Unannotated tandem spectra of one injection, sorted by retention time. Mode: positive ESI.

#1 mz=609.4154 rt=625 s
174.0742(4),175.0697(2)
203.0999(2),247.0457(2)
261.1363(2),328.1833(2)
438.2980(2),447.2962(2)
505.3385(3),609.4139(100)

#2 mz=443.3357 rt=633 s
136.9856(5),443.3374(100)

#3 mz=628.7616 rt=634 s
203.0941(5),228.8840(3)
286.8866(4),389.2541(3)
628.7622(100)

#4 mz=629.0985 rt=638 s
117.0920(3),232.1085(2)
233.1180(1),249.0640(2)
250.8604(1),262.1322(1)
268.8738(2),286.8872(3)
438.2899(2),467.3193(1)
468.3038(1),525.3530(1)
539.2691(2),563.3871(1)
621.4146(2),629.0969(100)

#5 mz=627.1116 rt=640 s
155.0780(5),203.0955(6)
232.1132(5),313.1987(4)
409.2712(4),438.2910(6)
447.2897(5),478.0027(4)
480.0015(6),496.3328(4)
503.3198(3),505.3394(4)
539.2803(3),542.0242(11)
560.0325(4),563.3735(6)
621.4187(4),623.0394(11)
623.3803(3),624.0382(100)
624.3832(7),625.0391(10)

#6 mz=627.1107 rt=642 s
117.0890(4),174.0706(3)
203.0996(3),261.1352(4)
290.1554(4),291.1507(4)
389.2509(4),409.2690(3)
438.2912(4),447.2988(4)
467.3110(4),477.9930(3)
505.3342(3),525.3562(4)
542.0077(6),563.3760(4)
623.0355(12),624.0372(100)
624.3826(5),625.0391(14)

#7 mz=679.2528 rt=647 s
190.9064(5),252.8474(5)
288.8799(12),337.1047(45)
338.1105(11),365.0875(9)
365.1369(100),366.1408(22)
367.1417(5),677.4100(16)

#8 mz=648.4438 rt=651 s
174.0734(2),175.1323(2)
203.0927(1),233.1753(2)
273.1823(1),313.1951(1)
337.1065(32),338.1106(4)
339.1123(1),380.2495(4)
389.2522(3),409.2663(3)
438.2903(4),447.2976(4)
505.3364(3),506.3432(2)
563.3788(3),564.3770(1)
621.3984(2),621.4293(2)
648.4451(100)

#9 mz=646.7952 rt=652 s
117.0886(16),155.0804(29)
174.0730(19),175.1335(14)
186.1267(14),203.0934(21)
232.1169(20),262.1382(21)
337.1059(100),351.2264(14)
371.2505(15),389.2555(21)
409.2626(14),438.2906(24)
438.7952(15),447.2932(22)
467.3116(27),467.8106(16)
496.3331(21),505.3319(24)
563.3802(23),621.4234(19)

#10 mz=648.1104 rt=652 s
117.0888(2),175.1319(1)
233.1729(1),249.0617(1)
313.1976(2),337.1052(17)
338.1099(2),371.2467(1)
389.2520(3),409.2691(4)
438.2875(2),447.2999(3)
448.3022(1),467.3118(2)
467.8236(2),487.3261(1)
496.3494(2),505.3363(2)
525.3516(1),621.4190(1)
643.0920(1),648.1083(100)

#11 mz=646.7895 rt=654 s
117.0912(15),174.0766(16)
175.1340(16),232.1169(17)
249.0669(12),273.1862(12)
313.1921(12),331.2132(12)
337.1057(100),351.2231(15)
380.2560(19),389.2564(15)
409.2696(34),438.2898(21)
447.2946(26),467.3096(20)
487.3195(14),496.3280(20)
496.8352(14),505.3324(33)
563.3768(15),621.4178(17)

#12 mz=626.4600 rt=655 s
478.9926(4),541.0121(11)
559.0246(3),623.0345(100)
623.3748(4),624.0367(29)

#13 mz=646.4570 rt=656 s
117.0923(44),155.0781(33)
157.1091(27),174.0737(35)
175.0715(35),203.0948(45)
232.1108(24),261.1377(38)
331.2133(37),337.1050(100)
351.2241(23),380.7509(35)
409.2697(38),438.2795(33)
438.7940(39),447.2975(58)
467.3086(54),496.3323(34)
505.3315(58),555.3864(26)
563.3753(35),621.4277(40)

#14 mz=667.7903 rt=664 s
342.2225(3),389.2509(6)
409.2625(2),438.2903(2)
447.2902(4),467.3133(4)
496.3384(3),505.3445(3)
563.3721(2),667.7894(100)

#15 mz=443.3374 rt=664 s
179.0677(4),389.1786(4)
399.2380(4),441.3256(5)
443.3367(100)

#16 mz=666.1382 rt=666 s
117.0898(51),186.1240(47)
232.1113(29),290.1588(29)
351.7224(30),380.2480(57)
389.2527(71),409.2670(57)
438.2917(42),438.7884(37)
447.2954(100),467.3094(61)
496.8246(31),505.3271(32)
506.3508(31),525.3463(38)
563.3864(53),621.4119(78)
663.4663(70)

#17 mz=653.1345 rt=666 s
99.0822(4),108.0866(11)
115.0781(4),117.0921(15)
166.1307(8),175.1336(6)
195.1490(6),313.1978(5)
337.1055(100),338.1105(27)
447.3000(10),505.3430(9)

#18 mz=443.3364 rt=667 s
441.3073(6),443.3362(100)

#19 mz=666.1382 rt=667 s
155.0785(41),174.0761(58)
232.1131(40),351.2342(40)
371.2429(39),389.2505(63)
409.2658(87),409.7726(41)
438.2936(42),438.8199(39)
447.2967(100),467.3065(50)
467.8220(63),487.3280(40)
496.3273(69),505.3372(96)
506.3368(48),554.8795(39)
563.3819(56),621.4267(98)
622.4235(40),663.4785(59)

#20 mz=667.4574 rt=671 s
117.0929(1),174.0742(2)
186.1235(2),233.1750(1)
351.2268(1),380.2470(3)
389.2545(3),409.2642(3)
409.7709(2),438.2912(2)
447.2909(3),467.3117(3)
467.8086(2),496.3309(3)
496.8380(2),503.3193(1)
505.3392(3),525.3538(3)
554.3740(1),563.3790(4)
621.4209(3),667.4555(100)

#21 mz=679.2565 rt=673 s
157.1225(4),270.8654(6)
288.8827(7),290.8822(5)
337.1069(53),338.1115(11)
365.0886(4),365.1384(100)
366.1390(20),367.1426(6)
438.2906(4),677.1234(4)
677.4108(10)

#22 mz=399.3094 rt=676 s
115.9647(10),248.0723(6)
264.0998(8),352.6780(29)
353.6772(7),399.3109(100)

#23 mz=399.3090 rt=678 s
115.9656(6),352.6877(11)
399.3105(100)

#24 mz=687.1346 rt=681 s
157.1216(3),337.1080(4)
351.2298(3),380.2380(2)
389.2501(5),409.2700(5)
409.7646(3),438.2856(5)
447.2972(4),467.3140(3)
496.3249(5),505.3397(5)
563.3761(3),603.4169(4)
621.4182(3),679.4673(4)
687.1366(100)

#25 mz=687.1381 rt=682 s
117.0925(2),157.1240(2)
313.2036(3),337.1124(2)
351.2245(2),389.2542(5)
438.2931(6),447.2979(4)
467.3058(4),467.8114(4)
496.3343(3),496.8344(2)
505.3351(3),525.3481(2)
554.3748(3),621.4193(3)
671.4420(2),677.4439(2)
679.4636(3),687.1393(100)

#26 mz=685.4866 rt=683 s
186.1257(40),233.1733(37)
261.1362(35),337.1054(74)
351.2332(41),371.2388(32)
380.2477(46),389.2509(73)
409.2687(98),438.2920(61)
438.7917(63),447.2949(100)
467.3098(54),505.3326(69)
554.3896(33),679.4563(58)

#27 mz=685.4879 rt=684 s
157.1032(42),157.1212(41)
174.0723(40),186.1237(49)
331.2078(57),337.1060(78)
380.2405(52),389.2519(61)
409.2738(54),409.7712(41)
438.2924(73),447.2980(100)
467.3071(72),467.8108(93)
496.3268(52),496.8308(59)
505.3353(77),525.3437(77)
563.3767(58),621.4166(73)
622.4229(53),679.4680(59)

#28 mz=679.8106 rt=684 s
117.0895(6),186.1252(6)
337.1055(38),338.1105(8)
351.2300(8),365.1377(100)
366.1411(22),371.2424(5)
380.2468(7),389.2552(6)
409.2640(15),438.2824(8)
438.7923(5),447.2920(9)
466.3028(7),467.3100(11)
496.3266(10),505.3356(9)
525.3513(6),525.8537(5)
554.8824(7),677.4135(12)

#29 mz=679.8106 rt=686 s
157.1020(10),175.1344(9)
337.1061(61),338.1066(8)
365.1366(100),366.1413(26)
371.2390(7),380.2512(15)
389.2531(8),409.2676(21)
438.2849(15),438.7873(12)
447.2954(17),467.3154(16)
496.3313(16),496.8357(9)
505.3369(14),525.3490(8)
525.8531(7),563.3802(9)
621.4226(7),677.4136(9)

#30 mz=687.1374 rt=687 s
117.0922(2),175.1302(2)
186.1249(1),233.1746(1)
351.2262(2),380.2459(1)
389.2538(2),409.2699(2)
438.2844(4),447.2941(3)
467.3091(4),467.8113(2)
496.3269(2),496.8351(1)
505.3400(3),525.3541(3)
554.3762(2),563.3708(2)
583.3955(1),621.4174(4)
679.4672(2),687.1377(100)

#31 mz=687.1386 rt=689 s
117.0924(2),175.1335(2)
331.2134(2),351.2273(3)
380.2448(3),389.2542(2)
409.2673(4),409.7693(2)
429.2832(2),438.2943(5)
447.2936(5),467.3091(5)
496.3292(3),496.8305(2)
505.3366(2),506.3388(2)
525.3563(3),554.3740(2)
563.3845(2),621.4162(3)
679.4660(3),687.1382(100)

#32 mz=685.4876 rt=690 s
117.0903(28),215.1467(35)
244.1601(24),351.2271(32)
380.2480(42),389.2523(46)
409.2691(46),409.7737(25)
438.2903(100),438.7894(24)
447.2940(83),467.3088(76)
496.3287(33),496.8332(24)
505.3391(36),525.3499(42)
554.3729(25),563.3742(31)
603.4017(23),621.4205(49)
679.4706(47),680.4626(23)

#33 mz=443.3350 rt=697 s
210.2500(5),315.0943(4)
389.1658(10),441.3318(6)
443.3362(100)

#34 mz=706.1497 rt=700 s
186.1227(4),190.9052(3)
313.1965(3),365.1361(56)
366.1414(9),371.2416(3)
380.2422(5),389.2494(4)
409.2660(6),438.2863(7)
447.2964(3),467.3056(4)
505.3304(4),525.8640(4)
563.3729(3),621.4154(3)
679.4617(7),706.1476(100)

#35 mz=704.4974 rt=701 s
117.0916(9),186.1247(11)
233.1734(11),365.1377(100)
366.1439(30),371.2433(10)
409.2690(22),409.7732(11)
438.2850(8),447.2863(16)
467.3148(11),505.3330(13)
525.3525(10),525.8428(11)
526.3524(8),554.8708(13)
563.3807(17),621.4165(19)
679.4679(19)

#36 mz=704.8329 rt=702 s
99.0819(10),157.1058(12)
175.1287(14),351.2282(10)
365.1377(100),366.1399(13)
380.7545(12),389.2585(18)
409.2695(25),409.7729(9)
438.2901(12),438.7924(11)
447.2972(17),448.2997(9)
467.3043(9),467.8148(18)
496.3237(16),497.3326(8)
505.3356(25),621.4279(13)
679.4688(16),680.4679(13)

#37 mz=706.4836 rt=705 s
175.1354(2),351.2225(2)
365.1369(20),366.1381(3)
380.2452(3),389.2515(3)
409.2663(4),409.7704(2)
438.2926(2),438.7925(2)
447.2951(3),467.3088(5)
467.8124(3),496.3275(5)
505.3145(3),525.3470(2)
525.8593(2),554.3694(2)
563.3745(2),621.4172(2)
679.4557(3),706.4851(100)

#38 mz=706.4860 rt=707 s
157.1047(1),342.2233(2)
351.2304(2),365.1372(14)
366.1398(2),380.2461(2)
389.2541(2),409.2683(3)
438.2883(5),438.7838(2)
447.2972(2),448.2905(1)
467.3154(2),467.8139(3)
496.3306(3),496.8355(2)
505.3385(2),525.3528(3)
563.3862(2),621.4172(1)
679.4592(3),706.4847(100)

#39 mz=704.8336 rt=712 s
117.0917(19),186.1228(12)
331.2135(8),351.2209(14)
365.1377(100),366.1345(12)
389.2562(11),409.2695(32)
409.7668(8),438.2842(24)
438.7977(19),447.2959(35)
467.3098(23),496.3305(22)
496.8361(15),505.3360(31)
525.3505(16),554.3760(9)
554.8785(8),563.3746(18)
621.4249(18),679.4690(15)

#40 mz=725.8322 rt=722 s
724.8204(10),725.1291(8)
725.4947(74),725.8327(100)
726.1699(69)

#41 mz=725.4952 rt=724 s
467.3099(9),725.4965(100)

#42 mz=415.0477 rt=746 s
105.0344(32),149.0599(100)
150.0633(10),150.9831(13)
168.9946(5),177.0012(3)
194.9758(4),195.0095(9)
212.9838(14),230.9959(5)
238.9990(18),257.0120(3)
265.0169(6),283.0259(31)

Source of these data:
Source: Homo sapiens
Acquired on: maXis
Preparation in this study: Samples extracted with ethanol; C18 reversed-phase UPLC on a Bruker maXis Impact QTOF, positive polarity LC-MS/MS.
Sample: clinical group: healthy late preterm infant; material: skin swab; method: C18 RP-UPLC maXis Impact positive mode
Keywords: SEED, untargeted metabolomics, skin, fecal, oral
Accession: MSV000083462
